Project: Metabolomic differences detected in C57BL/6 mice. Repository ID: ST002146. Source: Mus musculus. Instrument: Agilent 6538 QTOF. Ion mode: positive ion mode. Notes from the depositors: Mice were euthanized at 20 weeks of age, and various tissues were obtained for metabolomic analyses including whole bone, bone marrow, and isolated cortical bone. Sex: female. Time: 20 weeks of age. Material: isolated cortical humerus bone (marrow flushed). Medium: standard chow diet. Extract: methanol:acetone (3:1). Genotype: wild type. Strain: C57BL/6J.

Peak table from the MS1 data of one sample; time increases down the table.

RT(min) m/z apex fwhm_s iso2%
8.06 250.873 1.6e3 22 -
8.06 263.109 1.4e3 20 -
8.09 197.886 2.2e3 20 -
8.09 295.147 1.4e3 40 -
8.11 239.002 1.8e3 14 -
8.13 246.857 1.5e3 26 -
8.13 133.072 1.4e3 18 -
8.13 673.285 1.3e3 7 -
8.15 665.296 5.7e3 7 -
8.15 153.060 4.5e3 30 -
8.15 194.879 1.6e3 25 -
8.18 217.097 4.0e3 16 -
8.18 140.919 2.5e3 19 -
8.20 220.880 3.8e3 214 -
8.20 116.947 2.2e3 10 -
8.20 161.977 1.8e3 129 -
8.20 182.958 1.4e3 82 -
8.20 107.070 1.4e3 38 -
8.24 217.103 5.0e3 42 -
8.24 532.170 3.5e3 10 -
8.24 305.154 1.9e3 29 -
8.24 250.878 1.4e3 12 -
8.27 242.131 2.1e3 15 -
8.27 195.929 2.1e3 16 -
8.27 513.610 1.6e3 7 -
8.27 237.869 1.6e3 105 -
8.29 174.874 5.1e3 128 -
8.29 139.104 3.4e3 94 -
8.29 163.966 1.5e3 18 -
8.31 188.914 9.1e3 153 -
8.31 154.899 2.0e3 60 -
8.31 104.951 1.8e3 12 -
8.34 230.884 6.8e3 93 -
8.34 197.891 1.6e3 11 -
8.34 250.873 1.5e3 22 -
8.36 254.866 1.7e3 46 -
8.36 149.935 1.7e3 56 -
8.36 171.091 1.5e3 10 -
8.38 234.902 2.8e3 128 -
8.40 193.928 4.4e3 12 -
8.40 231.905 3.4e3 125 -
8.40 112.046 2.5e3 34 -
8.43 152.115 4.1e3 119 -
8.43 174.143 2.2e3 37 -
8.43 140.915 2.0e3 8 -
8.45 214.915 7.1e3 97 -
8.45 527.951 2.8e3 8 -
8.45 177.955 2.3e3 176 -
8.45 132.928 1.7e3 16 -
8.47 288.918 1.6e3 19 -
8.49 107.947 6.0e3 181 -
8.49 115.975 4.7e3 14 -
8.49 161.106 1.7e3 16 -
8.52 162.916 2.9e3 123 -
8.52 190.846 1.8e3 67 -
8.54 141.953 4.8e3 60 -
8.54 200.034 1.9e3 25 -
8.54 221.874 1.7e3 15 -
8.56 210.850 1.4e3 87 -
8.59 139.100 2.2e3 12 -
8.61 126.961 7.3e3 71 -
8.61 142.974 3.7e3 139 -
8.61 140.919 2.4e3 91 -
8.61 153.064 2.1e3 23 -
8.61 201.883 2.0e3 38 -
8.61 172.856 1.4e3 12 -
8.63 197.891 1.8e3 15 -
8.63 542.627 1.7e3 5 -
8.65 195.929 1.5e3 11 -
8.68 111.940 5.6e3 40 -
8.68 104.954 2.0e3 18 -
8.68 186.105 1.9e3 11 -
8.72 116.947 2.3e3 10 -
8.72 158.946 1.5e3 11 -
8.72 132.899 1.3e3 8 -
8.74 115.956 5.7e3 12 -
8.74 114.088 1.8e3 46 -
8.74 297.164 1.3e3 11 -
8.77 116.069 2.8e3 40 -
8.77 205.905 2.3e3 69 -
8.79 112.954 6.9e3 223 -
8.79 126.097 2.5e3 11 -
8.79 243.888 1.3e3 33 -
8.81 557.299 2.0e3 10 -
8.83 246.857 1.9e3 52 -
8.86 126.101 2.5e3 18 -
8.86 200.039 1.4e3 18 -
8.86 238.863 1.4e3 22 -
8.88 212.100 8.0e3 11 -
8.88 234.081 3.3e3 10 -
8.88 256.902 1.8e3 40 -
8.90 250.873 2.2e3 18 -
8.90 195.924 2.0e3 15 -
8.95 108.957 4.2e3 19 -
8.95 305.154 1.9e3 44 -
8.95 282.856 1.5e3 74 -
8.97 110.941 3.6e3 196 -
8.97 285.271 1.4e3 16 -
8.99 195.929 1.9e3 10 -
8.99 116.947 1.8e3 22 -
8.99 571.976 1.7e3 7 -
9.02 231.900 2.4e3 12 -
9.02 288.918 1.6e3 40 -
9.04 250.878 2.2e3 40 -
9.04 248.893 1.8e3 63 -
9.06 123.962 5.0e3 8 -
9.06 161.106 1.4e3 19 -
9.08 236.851 3.4e3 158 -
9.08 300.868 1.4e3 14 -
9.11 193.923 5.6e3 63 -
9.11 245.133 1.9e3 7 -
9.13 133.072 1.5e3 10 -
9.15 217.097 3.9e3 10 -
9.18 112.046 2.1e3 11 -
9.18 215.119 1.6e3 69 -
9.20 120.968 5.3e3 61 -
9.20 254.866 1.9e3 37 -
9.22 348.072 1.8e3 8 -
9.22 285.276 1.6e3 14 -
9.22 132.899 1.5e3 60 -
9.22 289.155 1.5e3 12 -
9.22 112.050 1.5e3 12 -
9.22 172.856 1.4e3 31 -
9.24 111.513 8.8e3 10 -
9.24 537.188 6.1e3 7 -
9.24 296.062 4.3e3 8 -
9.24 342.058 3.7e3 10 -
9.24 128.960 3.1e3 31 -
9.24 394.027 1.9e3 8 -
9.24 305.148 1.7e3 16 -
9.27 135.919 5.9e3 10 -
9.27 193.928 4.5e3 10 -
9.27 154.899 1.4e3 25 -
9.33 266.886 1.3e3 15 -
9.38 231.900 1.9e3 16 -
9.40 133.072 1.4e3 12 -
9.45 116.069 2.2e3 34 -
9.45 197.891 1.4e3 14 -
9.47 111.943 3.6e3 20 -
9.47 198.125 1.8e3 56 -
9.47 256.902 1.5e3 31 -
9.49 166.133 2.4e3 7 -
9.49 243.888 1.4e3 12 -
9.52 200.852 1.5e3 54 -
9.54 115.960 4.2e3 15 -
9.56 102.127 2.7e3 25 -
9.56 250.873 1.5e3 16 -
9.58 128.956 1.9e3 14 -
9.58 161.977 1.6e3 101 -
9.61 141.953 4.3e3 64 -
9.61 305.148 1.7e3 14 -
9.61 272.850 1.4e3 18 -
9.63 120.964 5.2e3 50 -
9.63 217.103 4.3e3 38 -
9.63 195.924 2.0e3 12 -
9.65 214.136 1.6e3 33 -
9.72 158.959 1.4e3 52 -
9.77 111.940 3.3e3 110 -
9.79 256.902 1.6e3 60 -
9.79 250.873 1.5e3 48 -
9.81 241.877 2.0e3 42 -
9.83 115.960 3.5e3 18 -
9.86 123.962 4.2e3 15 -
9.86 258.102 1.3e3 11 -
9.90 166.128 2.4e3 29 -
9.95 111.943 3.2e3 11 -
9.97 160.982 2.7e3 283 -
10.02 200.852 1.4e3 23 -
10.04 120.968 4.5e3 11 -
10.06 166.133 2.1e3 18 -
10.11 212.140 3.1e3 20 -
10.11 232.886 1.4e3 12 -
10.13 115.975 3.2e3 15 -
10.13 285.271 1.8e3 46 -
10.15 204.884 1.6e3 7 -
10.17 245.095 1.6e3 27 -
10.20 193.923 4.1e3 26 -
10.22 132.075 2.2e3 30 -
10.22 116.069 1.5e3 61 -
10.24 215.119 1.4e3 8 -
10.27 108.961 3.6e3 22 -
10.33 139.104 2.6e3 18 -
10.33 289.155 1.8e3 71 -
10.36 120.964 4.4e3 22 -
10.36 128.960 1.9e3 29 -
10.38 214.915 4.6e3 142 -
10.40 107.947 4.1e3 18 -
10.40 142.974 3.6e3 63 -
10.45 198.125 1.5e3 11 -
10.47 115.956 3.9e3 29 -
10.47 166.128 2.5e3 26 -
10.49 123.962 3.6e3 7 -
10.49 204.889 2.1e3 46 -
10.49 215.119 1.3e3 8 -
10.51 139.100 1.7e3 14 -
10.54 141.957 2.9e3 22 -
10.56 120.968 4.1e3 31 -
10.58 226.158 1.3e3 8 -
10.61 132.075 1.9e3 38 -
10.61 204.884 1.9e3 26 -
